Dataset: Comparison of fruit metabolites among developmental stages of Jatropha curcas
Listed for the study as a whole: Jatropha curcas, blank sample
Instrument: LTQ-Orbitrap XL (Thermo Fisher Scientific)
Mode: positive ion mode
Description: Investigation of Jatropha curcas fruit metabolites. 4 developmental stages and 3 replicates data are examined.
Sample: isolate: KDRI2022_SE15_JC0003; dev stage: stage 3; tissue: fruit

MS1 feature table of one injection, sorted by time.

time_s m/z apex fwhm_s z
723 233.150 1.3e5 10 -
723 532.187 4.9e4 28 -
723 182.078 4.6e4 15 -
723 182.085 4.1e4 15 -
723 288.155 3.9e4 10 -
725 165.055 3.2e5 8 -
725 241.155 2.0e5 39 -
725 136.076 8.4e4 11 -
725 209.024 8.1e4 92 -
725 237.019 6.2e4 39 -
725 194.042 4.0e4 78 -
727 304.187 1.5e5 9 -
727 223.058 1.3e5 167 -
727 329.139 6.2e4 96 -
727 287.092 5.6e4 39 -
729 300.108 6.7e4 11 -
729 411.700 6.6e4 24 2
731 365.108 4.5e4 23 -
732 206.102 1.2e5 9 -
732 247.129 8.1e4 11 -
732 517.176 7.7e4 7 -
732 534.203 7.5e4 7 -
734 541.615 7.2e4 30 -
734 419.213 4.1e4 7 -
736 143.040 8.6e4 171 -
736 251.052 4.7e4 26 -
738 512.161 1.7e5 7 1
738 233.023 1.4e5 13 -
738 446.152 5.8e4 11 -
738 116.053 5.7e4 263 -
738 279.047 5.4e4 38 -
738 262.038 4.6e4 21 -
738 159.113 4.4e4 7 -
738 121.520 4.0e4 15 -
740 235.175 6.1e4 44 -
740 342.139 3.7e4 9 -
742 228.008 7.5e4 13 -
744 204.027 3.1e5 163 1
744 269.101 2.7e5 7 -
744 176.032 2.1e5 156 -
